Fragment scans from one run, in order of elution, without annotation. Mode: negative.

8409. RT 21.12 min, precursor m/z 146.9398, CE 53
peakList = {118.9674: 7, 102.9502: 6, 95.0362: 4, 92.0997: 4, 89.0249: 7, 87.9260: 7, 86.8964: 3, 61.9883: 100}

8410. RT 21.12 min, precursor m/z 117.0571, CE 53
peakList = {117.0575: 33, 99.9268: 100, 73.0297: 33}

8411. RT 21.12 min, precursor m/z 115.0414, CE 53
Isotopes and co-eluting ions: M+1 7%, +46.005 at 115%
peakList = {83.5319: 100, 54.4581: 76}

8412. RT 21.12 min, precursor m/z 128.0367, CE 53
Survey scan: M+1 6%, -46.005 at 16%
peakList = {128.0368: 100, 106.0251: 75, 99.0473: 81, 83.0330: 70, 50.9330: 60}

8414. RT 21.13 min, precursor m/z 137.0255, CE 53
peakList = {137.0256: 32, 93.0354: 100, 72.0840: 29}

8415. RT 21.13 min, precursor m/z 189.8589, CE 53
peakList = {165.6840: 87, 136.9721: 90, 103.8364: 88, 94.4198: 91, 80.8156: 100, 63.1405: 89, 51.2688: 77}

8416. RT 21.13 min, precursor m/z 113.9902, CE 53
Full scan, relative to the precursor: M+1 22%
peakList = {97.3503: 100, 88.7783: 75, 84.4353: 81, 80.6026: 71, 75.2159: 68, 73.3610: 90, 64.5544: 70, 63.6531: 73, 60.6285: 75, 60.4654: 64, 50.6111: 66}

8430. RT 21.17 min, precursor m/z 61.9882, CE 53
peakList = {61.9883: 100}

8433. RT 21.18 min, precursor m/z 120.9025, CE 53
peakList = {116.4846: 99, 90.6737: 100, 62.0123: 100, 56.0746: 92, 53.2434: 94, 52.1456: 92}

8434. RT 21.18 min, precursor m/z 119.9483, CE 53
peakList = {97.4016: 18, 70.8749: 13, 61.9883: 100}

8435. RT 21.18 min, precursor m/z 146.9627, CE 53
peakList = {129.1650: 4, 104.9635: 4, 102.9502: 6, 89.0252: 10, 87.9263: 6, 61.9883: 100}

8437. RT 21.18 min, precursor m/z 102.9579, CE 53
peakList = {97.9811: 27, 73.0300: 24, 59.0138: 100, 57.0345: 59}

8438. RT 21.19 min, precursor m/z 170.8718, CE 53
peakList = {156.0673: 94, 137.2909: 85, 127.4769: 94, 114.8325: 100, 83.9767: 79, 54.4533: 93}

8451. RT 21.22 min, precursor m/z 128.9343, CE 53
peakList = {96.4748: 45, 91.9752: 40, 88.4591: 39, 84.9437: 100, 67.3165: 45, 65.5920: 43, 62.5140: 42, 58.5607: 39}

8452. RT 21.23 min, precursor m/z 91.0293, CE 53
peakList = {91.0297: 100, 61.7943: 24, 57.0768: 26, 50.0281: 23}

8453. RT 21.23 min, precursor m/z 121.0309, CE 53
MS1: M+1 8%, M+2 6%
peakList = {121.0311: 100, 113.0592: 16, 108.0230: 23, 91.9756: 26}

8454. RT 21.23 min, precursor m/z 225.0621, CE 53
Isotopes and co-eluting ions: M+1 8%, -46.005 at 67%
peakList = {99.6377: 67, 91.9753: 100, 76.0504: 69, 62.4128: 62, 59.7270: 61, 52.3103: 60, 52.1189: 57}

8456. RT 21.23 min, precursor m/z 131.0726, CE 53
peakList = {131.0725: 96, 91.9760: 100, 78.9301: 81, 78.2418: 69, 76.7936: 71, 50.3255: 59}

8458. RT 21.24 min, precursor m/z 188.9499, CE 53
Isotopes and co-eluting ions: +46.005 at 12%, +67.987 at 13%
peakList = {164.5351: 88, 149.5630: 100, 130.9566: 94, 129.3238: 91, 95.7661: 78, 74.7270: 81, 53.4323: 77}

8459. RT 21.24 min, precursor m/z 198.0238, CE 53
peakList = {113.1045: 76, 83.9665: 80, 61.9883: 100, 51.9950: 56}

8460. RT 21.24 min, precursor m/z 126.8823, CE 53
peakList = {115.0941: 24, 83.9313: 19, 82.9464: 100}

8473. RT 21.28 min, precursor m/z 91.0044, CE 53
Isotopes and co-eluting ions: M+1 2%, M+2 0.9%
peakList = {86.0044: 91, 69.3296: 100, 57.7640: 97, 56.3848: 91, 54.3652: 87, 51.0636: 77}

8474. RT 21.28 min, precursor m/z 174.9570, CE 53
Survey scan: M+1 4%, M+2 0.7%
peakList = {146.9624: 83, 138.0078: 7, 118.9678: 100, 90.9723: 47, 61.9880: 10}

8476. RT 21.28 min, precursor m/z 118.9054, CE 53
peakList = {68.1509: 98, 53.9693: 100, 53.4537: 98}

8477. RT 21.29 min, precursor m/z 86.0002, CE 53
peakList = {86.0002: 100, 70.0344: 45, 67.6023: 52}

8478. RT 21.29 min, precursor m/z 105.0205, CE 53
peakList = {91.8071: 100, 78.4971: 83, 71.8808: 98, 58.0456: 83, 56.2639: 86, 54.7710: 84, 54.3489: 75}

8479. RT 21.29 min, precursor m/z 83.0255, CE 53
peakList = {83.0256: 100}

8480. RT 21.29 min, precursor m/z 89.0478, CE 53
peakList = {87.0094: 60, 71.0140: 100}

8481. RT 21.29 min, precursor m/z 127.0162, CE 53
peakList = {119.1256: 18, 100.8841: 13, 82.9465: 100}

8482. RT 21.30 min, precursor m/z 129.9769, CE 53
peakList = {100.2060: 57, 86.4897: 58, 81.6125: 46, 72.5773: 45, 71.0229: 47, 66.7648: 56, 65.6898: 48, 61.9884: 100, 54.3167: 40}

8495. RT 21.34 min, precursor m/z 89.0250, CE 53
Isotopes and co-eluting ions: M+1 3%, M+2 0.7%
peakList = {89.0252: 100, 87.0094: 2, 71.0139: 3}

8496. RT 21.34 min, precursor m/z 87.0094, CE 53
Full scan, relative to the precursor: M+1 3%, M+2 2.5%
peakList = {87.0094: 100, 76.8014: 31, 75.9243: 28, 74.4463: 28, 63.0157: 27, 56.3171: 25}

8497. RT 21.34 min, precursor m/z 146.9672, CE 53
peakList = {127.9358: 3, 118.9678: 6, 102.9498: 8, 89.0251: 3, 87.9260: 4, 78.9967: 4, 61.9883: 100}

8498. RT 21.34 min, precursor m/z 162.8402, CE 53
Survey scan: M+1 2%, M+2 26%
peakList = {162.8407: 100, 132.3447: 18, 96.2414: 16, 69.0455: 16, 64.2079: 15, 62.9986: 14}

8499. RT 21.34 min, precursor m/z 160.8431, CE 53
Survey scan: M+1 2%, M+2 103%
peakList = {160.8425: 100, 123.5784: 21, 117.1714: 19, 107.2615: 20, 103.0433: 19, 90.5962: 28, 64.3920: 18, 59.0135: 19, 51.8906: 15}

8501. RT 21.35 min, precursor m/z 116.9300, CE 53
peakList = {116.9301: 82, 99.9269: 100, 86.0823: 27, 75.8787: 26, 73.0298: 36, 72.8926: 21, 56.0044: 24}

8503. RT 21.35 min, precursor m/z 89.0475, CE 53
peakList = {87.0094: 59, 71.0140: 100}

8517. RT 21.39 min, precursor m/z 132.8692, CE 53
peakList = {132.8693: 100, 108.3192: 11, 100.3028: 10, 99.3403: 9, 69.3862: 9, 57.0575: 8, 56.6517: 10, 56.1564: 8}

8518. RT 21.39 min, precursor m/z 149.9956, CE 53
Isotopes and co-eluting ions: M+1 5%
peakList = {149.9953: 100, 106.0053: 61, 84.0936: 62, 84.0885: 65}

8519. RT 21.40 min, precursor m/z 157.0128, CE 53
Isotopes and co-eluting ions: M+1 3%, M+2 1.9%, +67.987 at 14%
peakList = {147.3195: 17, 133.9009: 15, 128.4992: 15, 121.4184: 15, 89.0250: 100, 86.4099: 14, 85.5942: 16, 74.1275: 14, 59.0098: 14, 58.1733: 16, 55.7969: 13}

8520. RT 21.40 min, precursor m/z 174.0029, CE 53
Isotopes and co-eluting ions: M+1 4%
peakList = {147.7044: 5, 87.4338: 5, 77.4653: 5, 63.7615: 5, 62.5846: 4, 61.9883: 100, 61.7199: 4, 61.1921: 4, 60.7774: 4}

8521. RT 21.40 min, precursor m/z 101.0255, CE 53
peakList = {64.2882: 100}

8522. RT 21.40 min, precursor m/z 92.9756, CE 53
peakList = {70.3609: 100, 59.1347: 88, 58.4885: 85}

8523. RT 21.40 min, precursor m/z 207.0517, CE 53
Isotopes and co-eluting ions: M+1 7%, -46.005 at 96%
peakList = {169.1979: 99, 151.9576: 93, 142.7335: 99, 115.3219: 100, 100.2813: 88, 80.4163: 85, 60.4511: 79, 58.2922: 82, 51.4479: 71}

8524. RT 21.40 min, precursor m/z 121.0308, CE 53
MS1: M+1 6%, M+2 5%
peakList = {101.7812: 48, 96.5656: 51, 94.0832: 53, 94.0309: 73, 73.1109: 50, 65.6180: 50, 61.9883: 100, 51.2901: 42}

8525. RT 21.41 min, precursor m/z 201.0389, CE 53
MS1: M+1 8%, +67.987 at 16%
peakList = {148.8152: 19, 119.9104: 19, 89.0251: 100, 50.8947: 15}

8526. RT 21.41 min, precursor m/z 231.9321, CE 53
peakList = {229.8192: 100, 98.1175: 93, 87.9970: 96, 82.1120: 81, 74.0008: 100, 51.9259: 98}

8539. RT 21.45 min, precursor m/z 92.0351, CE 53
peakList = {92.0353: 100, 84.2237: 4, 60.6522: 3, 59.3361: 4, 50.6046: 3}

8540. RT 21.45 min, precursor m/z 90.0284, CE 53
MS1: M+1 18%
peakList = {90.0284: 100, 83.2802: 5, 63.5055: 5, 60.1464: 4}

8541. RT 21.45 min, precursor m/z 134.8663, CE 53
peakList = {134.8668: 100, 96.6927: 7, 95.4459: 8, 87.0348: 7, 60.9846: 5, 60.5068: 6, 55.7716: 6, 51.0986: 6, 50.8301: 6}

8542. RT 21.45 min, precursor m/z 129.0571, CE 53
peakList = {129.0571: 33, 85.0303: 36, 84.9437: 100}

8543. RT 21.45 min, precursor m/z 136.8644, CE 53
peakList = {136.8640: 100, 93.0353: 80, 89.7421: 18, 88.8819: 17, 69.2979: 15, 66.2411: 15, 58.6729: 12}

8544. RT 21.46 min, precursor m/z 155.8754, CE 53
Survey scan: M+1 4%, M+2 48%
peakList = {155.8747: 20, 121.3873: 11, 110.3923: 12, 110.3209: 13, 96.2075: 11, 94.8441: 11, 91.9758: 11, 75.1612: 11, 57.9756: 100}

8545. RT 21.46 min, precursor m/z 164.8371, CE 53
peakList = {158.8402: 76, 140.4156: 89, 135.9991: 87, 124.4722: 77, 118.5921: 92, 97.7057: 100, 91.1564: 79, 80.5911: 88, 72.7470: 81, 67.2946: 67, 66.7420: 88}

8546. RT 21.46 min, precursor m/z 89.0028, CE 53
peakList = {87.0094: 79, 71.0139: 100}

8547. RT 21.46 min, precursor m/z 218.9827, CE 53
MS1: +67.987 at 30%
peakList = {139.0017: 76, 135.6952: 100, 128.4879: 82, 119.6727: 75, 96.4972: 79, 66.8990: 73, 65.4335: 69, 60.2589: 74, 56.5499: 64, 53.5229: 70, 53.2973: 58, 51.4363: 69}

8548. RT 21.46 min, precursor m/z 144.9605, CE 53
peakList = {142.9302: 92, 119.9737: 100, 114.0821: 95, 98.0159: 95}

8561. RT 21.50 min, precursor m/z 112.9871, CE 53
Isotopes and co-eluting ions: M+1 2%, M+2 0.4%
peakList = {112.9871: 4, 110.1024: 3, 68.9958: 100, 65.9928: 3}

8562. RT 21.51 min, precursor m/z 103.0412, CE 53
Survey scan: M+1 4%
peakList = {103.0414: 86, 73.0297: 50, 59.0137: 100, 57.0344: 49}

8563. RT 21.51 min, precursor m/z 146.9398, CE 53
peakList = {102.9500: 9, 90.9728: 3, 89.0252: 4, 87.9261: 5, 85.9683: 3, 85.9622: 4, 79.0606: 4, 61.9883: 100}

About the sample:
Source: Rattus norvegicus
Instrument: Thermo Q Exactive Orbitrap
Preparation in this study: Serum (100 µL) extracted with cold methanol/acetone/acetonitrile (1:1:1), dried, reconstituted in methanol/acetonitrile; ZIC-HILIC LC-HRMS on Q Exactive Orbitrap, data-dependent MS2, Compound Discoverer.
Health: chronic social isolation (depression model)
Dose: 15 mg/kg/day
Material: serum
Time: 3 weeks treatment
Treatment: fluoxetine
Study: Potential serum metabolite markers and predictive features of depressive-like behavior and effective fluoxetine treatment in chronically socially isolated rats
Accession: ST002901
